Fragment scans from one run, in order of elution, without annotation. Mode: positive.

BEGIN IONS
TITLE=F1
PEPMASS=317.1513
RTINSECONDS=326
180.101 100
222.043 28
206.049 27
204.033 25
224.060 21
240.055 21
181.104 10
138.091 10
242.071 9
124.076 6
END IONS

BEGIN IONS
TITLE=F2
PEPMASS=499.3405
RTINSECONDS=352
499.340 100
497.322 12
123.041 3
149.096 1
151.113 1
479.303 1
293.208 1
111.044 1
177.090 1
237.107 1
END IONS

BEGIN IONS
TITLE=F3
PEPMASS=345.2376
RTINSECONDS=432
345.237 100
255.124 5
223.098 5
END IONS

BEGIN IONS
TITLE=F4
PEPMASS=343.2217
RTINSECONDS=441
343.221 100
341.265 30
137.058 6
121.100 5
183.060 4
123.043 4
END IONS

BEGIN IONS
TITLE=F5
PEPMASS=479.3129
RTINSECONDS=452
479.313 100
395.256 13
123.041 10
396.260 8
121.061 6
327.192 5
181.082 5
187.035 5
315.227 5
95.087 4
END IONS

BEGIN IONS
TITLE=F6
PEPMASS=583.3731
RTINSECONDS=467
583.374 100
137.056 15
181.085 14
255.119 9
558.015 9
195.097 8
197.076 8
237.111 8
548.349 7
184.887 7
END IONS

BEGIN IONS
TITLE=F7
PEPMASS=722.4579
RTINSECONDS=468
722.459 100
329.154 6
197.078 5
123.041 4
133.085 4
720.458 3
223.092 3
267.155 3
137.056 3
237.109 3
END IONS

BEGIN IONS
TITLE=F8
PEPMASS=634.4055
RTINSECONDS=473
634.407 100
605.407 4
373.209 4
123.040 4
631.454 3
137.057 3
605.903 2
267.121 2
353.226 2
197.077 2
END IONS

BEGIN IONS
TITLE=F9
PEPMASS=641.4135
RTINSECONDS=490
641.413 100
612.411 6
123.040 5
137.057 3
195.093 3
223.089 3
183.061 2
613.404 2
209.073 2
311.146 2
END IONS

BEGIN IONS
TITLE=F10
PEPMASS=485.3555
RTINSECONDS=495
485.355 100
123.038 18
209.075 16
181.080 15
483.376 13
223.091 12
221.112 11
237.109 10
482.368 9
235.127 8
END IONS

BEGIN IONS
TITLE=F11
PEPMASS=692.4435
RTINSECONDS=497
692.447 100
123.041 3
181.080 3
137.054 3
255.118 2
237.108 2
329.153 2
663.440 2
311.142 2
689.483 2
END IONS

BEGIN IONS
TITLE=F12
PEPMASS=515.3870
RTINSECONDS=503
515.388 100
123.041 10
137.056 6
184.886 4
181.081 4
209.077 4
255.117 3
197.075 3
251.126 3
253.138 3
END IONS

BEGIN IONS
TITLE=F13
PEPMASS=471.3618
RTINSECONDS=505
471.361 100
209.077 17
187.035 12
123.040 11
181.080 10
255.117 7
163.072 6
265.101 6
267.116 6
197.077 6
END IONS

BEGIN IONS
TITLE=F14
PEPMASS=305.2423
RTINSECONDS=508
121.098 100
END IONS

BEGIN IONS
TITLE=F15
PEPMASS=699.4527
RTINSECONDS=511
699.450 100
123.040 4
237.107 3
137.056 3
209.075 3
255.117 2
327.225 2
197.076 2
195.100 2
670.949 2
END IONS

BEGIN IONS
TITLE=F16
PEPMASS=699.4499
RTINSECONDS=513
699.451 100
670.450 5
255.118 4
226.949 4
197.077 4
123.039 4
181.081 4
195.095 3
209.075 3
253.104 3
END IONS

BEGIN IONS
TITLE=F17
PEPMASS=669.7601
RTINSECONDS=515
669.760 100
123.039 9
181.080 6
267.115 4
253.104 4
311.289 4
200.951 3
197.075 3
667.416 3
667.072 3
END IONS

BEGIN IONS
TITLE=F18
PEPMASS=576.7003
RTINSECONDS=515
576.701 100
123.041 9
574.410 9
181.082 8
573.427 8
295.148 6
517.385 5
123.079 5
193.084 5
184.884 4
END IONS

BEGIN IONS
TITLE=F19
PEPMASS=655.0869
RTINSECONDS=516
655.084 100
237.105 5
123.041 5
195.096 4
653.339 3
193.081 3
652.064 3
177.086 3
323.144 3
329.154 3
END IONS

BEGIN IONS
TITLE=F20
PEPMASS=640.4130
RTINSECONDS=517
640.410 100
637.385 7
123.041 5
211.091 4
637.720 4
237.109 4
195.098 3
181.079 3
295.150 2
353.148 2
END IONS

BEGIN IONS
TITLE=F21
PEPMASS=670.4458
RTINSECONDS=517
670.448 100
668.746 3
123.040 3
181.080 3
137.056 3
237.104 2
625.404 2
253.100 2
610.743 2
667.417 2
END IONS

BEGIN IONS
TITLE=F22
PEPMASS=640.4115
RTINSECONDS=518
640.412 100
637.719 7
637.396 6
123.040 6
237.105 5
637.449 5
638.393 4
197.073 4
255.116 4
211.092 4
END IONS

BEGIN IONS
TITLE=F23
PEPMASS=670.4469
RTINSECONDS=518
670.449 100
668.737 2
181.080 2
123.039 2
179.104 1
625.405 1
329.155 1
209.074 1
253.102 1
267.112 1
END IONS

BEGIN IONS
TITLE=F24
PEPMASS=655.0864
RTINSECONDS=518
655.084 100
123.039 12
447.294 7
652.058 5
195.098 5
211.094 5
652.413 5
652.734 5
181.085 5
226.948 5
END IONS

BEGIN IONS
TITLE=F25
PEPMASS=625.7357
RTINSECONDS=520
623.026 100
622.023 81
625.734 34
624.029 20
540.001 13
477.984 7
541.003 7
393.966 6
558.011 4
END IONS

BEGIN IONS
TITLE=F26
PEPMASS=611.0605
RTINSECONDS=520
611.059 100
200.950 20
608.034 11
608.374 9
123.039 9
181.080 8
389.244 5
193.082 5
609.038 5
211.091 5
END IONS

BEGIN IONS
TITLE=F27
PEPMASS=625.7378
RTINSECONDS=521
623.026 100
622.023 88
625.734 56
540.002 20
624.026 18
541.001 8
477.987 8
289.942 6
393.970 6
558.010 5
END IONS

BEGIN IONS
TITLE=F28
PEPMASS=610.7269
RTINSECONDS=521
610.724 100
200.951 10
608.372 8
181.083 6
608.035 6
123.041 6
137.055 6
197.078 5
608.703 5
195.093 4
END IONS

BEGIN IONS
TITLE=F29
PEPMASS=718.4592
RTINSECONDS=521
718.458 100
123.040 5
715.428 5
197.076 4
255.119 4
389.210 4
447.251 3
117.053 3
175.132 3
133.085 3
END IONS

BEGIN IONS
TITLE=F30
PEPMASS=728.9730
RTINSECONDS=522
728.974 100
703.447 18
703.783 18
704.113 10
704.448 7
699.976 4
699.460 4
137.055 4
700.471 4
123.038 3
END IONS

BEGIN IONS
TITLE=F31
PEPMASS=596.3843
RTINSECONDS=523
596.383 100
593.361 11
593.698 9
123.041 8
181.079 7
223.092 6
193.081 4
295.152 4
200.951 4
197.076 4
END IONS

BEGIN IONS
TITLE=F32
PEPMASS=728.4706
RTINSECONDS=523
728.470 100
703.784 24
703.446 22
704.116 16
704.449 11
123.041 7
704.780 6
699.968 4
293.131 4
147.098 3
END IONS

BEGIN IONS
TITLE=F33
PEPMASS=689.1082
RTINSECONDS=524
689.106 100
123.039 5
686.422 4
295.147 3
687.499 3
251.122 2
193.081 2
89.059 2
137.060 2
195.097 2
END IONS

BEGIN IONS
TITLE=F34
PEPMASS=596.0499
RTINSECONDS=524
596.048 100
123.040 8
252.874 5
181.082 4
209.076 4
235.131 4
184.886 3
295.147 3
237.106 3
137.056 3
END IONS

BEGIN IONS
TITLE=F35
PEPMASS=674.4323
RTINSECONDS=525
674.430 100
671.448 7
671.414 5
670.952 5
123.039 3
672.077 3
197.078 3
269.132 2
181.082 2
200.952 2
END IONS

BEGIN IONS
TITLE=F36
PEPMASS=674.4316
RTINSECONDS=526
674.431 100
200.949 6
670.945 6
671.412 5
671.457 4
123.040 3
329.155 3
671.743 3
209.076 2
89.057 2
END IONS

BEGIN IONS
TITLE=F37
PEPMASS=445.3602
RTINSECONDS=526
445.359 100
443.341 12
443.217 7
255.115 6
177.087 5
184.884 5
179.068 5
123.037 5
137.055 4
181.082 4
END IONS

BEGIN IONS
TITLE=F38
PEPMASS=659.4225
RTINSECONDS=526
659.421 100
657.065 7
657.403 6
656.744 3
657.348 2
137.055 2
656.442 2
197.071 2
657.739 2
181.081 2
END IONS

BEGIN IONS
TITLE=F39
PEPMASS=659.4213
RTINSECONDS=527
659.420 100
656.729 6
657.416 4
657.061 3
197.078 3
123.038 3
195.097 2
655.921 2
211.089 2
320.860 2
END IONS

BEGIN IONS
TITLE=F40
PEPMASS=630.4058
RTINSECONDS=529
630.405 100
627.384 13
627.718 9
331.097 9
123.039 6
628.384 6
137.056 5
181.080 4
628.053 4
295.148 3
END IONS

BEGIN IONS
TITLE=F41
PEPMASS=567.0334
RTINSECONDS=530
567.034 100
137.055 28
123.039 21
193.082 18
226.949 16
158.961 14
197.074 12
207.095 11
295.147 9
163.071 9
END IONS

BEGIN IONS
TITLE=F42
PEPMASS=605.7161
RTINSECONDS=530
605.713 100
200.947 23
603.452 17
123.040 15
195.097 10
329.147 7
602.389 7
181.083 7
255.119 7
543.435 6
END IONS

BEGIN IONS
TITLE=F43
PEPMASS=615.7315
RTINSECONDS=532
615.730 100
613.044 5
123.040 5
237.106 4
613.367 3
137.056 3
193.078 3
612.706 3
184.885 2
197.078 2
END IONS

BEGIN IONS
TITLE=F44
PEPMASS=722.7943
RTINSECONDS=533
722.794 100
89.059 4
123.040 3
195.097 2
720.466 2
209.078 2
121.061 2
329.155 2
137.054 2
177.085 2
END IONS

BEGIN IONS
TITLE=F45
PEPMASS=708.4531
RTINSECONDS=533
708.453 100
706.449 3
181.080 2
706.101 2
123.040 2
705.460 2
255.117 2
705.768 2
133.085 2
221.108 1
END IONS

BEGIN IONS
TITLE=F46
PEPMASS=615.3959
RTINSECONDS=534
615.396 100
123.040 5
237.107 4
329.239 3
181.081 3
137.056 3
613.328 2
197.075 2
255.117 2
612.397 2
END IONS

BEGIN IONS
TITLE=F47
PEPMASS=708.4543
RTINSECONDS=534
708.455 100
123.041 3
706.452 2
137.055 2
209.076 2
197.079 2
133.083 2
89.059 2
706.950 2
705.425 2
END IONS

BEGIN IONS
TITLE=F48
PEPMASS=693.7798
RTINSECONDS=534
693.778 100
691.088 4
690.755 3
123.040 3
691.429 2
211.089 2
181.078 2
691.503 2
691.378 2
329.152 2
END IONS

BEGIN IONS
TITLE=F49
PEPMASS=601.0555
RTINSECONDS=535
601.055 100
599.457 7
123.038 5
237.106 4
181.081 4
598.377 4
200.949 4
329.238 3
311.139 3
197.073 3
END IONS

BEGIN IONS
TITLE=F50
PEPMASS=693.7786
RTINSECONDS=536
693.778 100
123.040 2
691.497 2
209.076 2
690.509 2
195.097 2
690.754 1
692.101 1
691.425 1
329.153 1
END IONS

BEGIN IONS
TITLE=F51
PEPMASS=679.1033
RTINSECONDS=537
679.102 100
200.950 4
676.422 3
676.077 2
642.416 2
336.925 2
677.473 2
123.037 2
181.082 2
676.747 2
END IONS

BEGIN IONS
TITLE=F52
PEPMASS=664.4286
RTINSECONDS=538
664.427 100
661.407 5
661.738 2
137.055 2
662.074 2
197.075 2
211.089 1
195.093 1
661.478 1
237.104 1
END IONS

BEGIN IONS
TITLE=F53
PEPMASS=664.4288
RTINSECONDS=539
664.427 100
661.411 3
662.074 2
123.039 2
661.732 2
137.055 2
223.092 1
295.146 1
662.493 1
197.079 1
END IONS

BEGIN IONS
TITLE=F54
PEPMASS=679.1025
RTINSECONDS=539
679.103 100
200.949 8
676.422 6
676.175 4
665.159 3
675.917 3
677.414 3
197.074 2
123.040 2
676.667 2
END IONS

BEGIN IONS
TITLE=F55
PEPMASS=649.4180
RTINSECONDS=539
649.416 100
646.732 6
647.061 4
647.411 4
329.152 3
647.482 3
123.039 2
237.104 2
181.077 2
197.078 2
END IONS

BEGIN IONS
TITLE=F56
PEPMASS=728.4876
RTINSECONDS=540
728.488 100
725.441 3
123.039 2
725.108 1
724.774 1
708.111 1
725.782 1
137.055 1
253.099 1
679.760 1
END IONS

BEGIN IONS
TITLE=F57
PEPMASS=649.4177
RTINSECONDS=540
649.417 100
647.062 3
646.733 3
647.399 3
123.041 3
137.055 2
181.081 2
197.074 2
271.114 2
195.098 1
END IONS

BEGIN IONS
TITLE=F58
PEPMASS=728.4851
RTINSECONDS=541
728.487 100
725.444 2
725.775 2
725.112 2
123.038 2
710.430 1
197.075 1
181.079 1
179.064 1
726.123 1
END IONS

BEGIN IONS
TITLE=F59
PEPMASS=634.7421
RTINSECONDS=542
634.741 100
632.392 6
632.648 5
123.041 5
633.143 4
632.055 4
329.151 3
632.148 3
197.076 3
226.948 3
END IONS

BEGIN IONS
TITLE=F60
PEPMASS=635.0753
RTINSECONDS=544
635.073 100
632.146 12
632.393 8
631.889 5
632.647 5
633.141 3
632.892 3
123.040 2
226.947 2
633.460 2
END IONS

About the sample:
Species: Mus musculus
Mass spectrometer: maXis
Preparation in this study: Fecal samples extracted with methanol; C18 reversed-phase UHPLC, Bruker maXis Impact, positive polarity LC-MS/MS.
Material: feces
Extract: methanol
Method: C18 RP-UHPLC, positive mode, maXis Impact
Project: SEED Mouse Fecal
Repository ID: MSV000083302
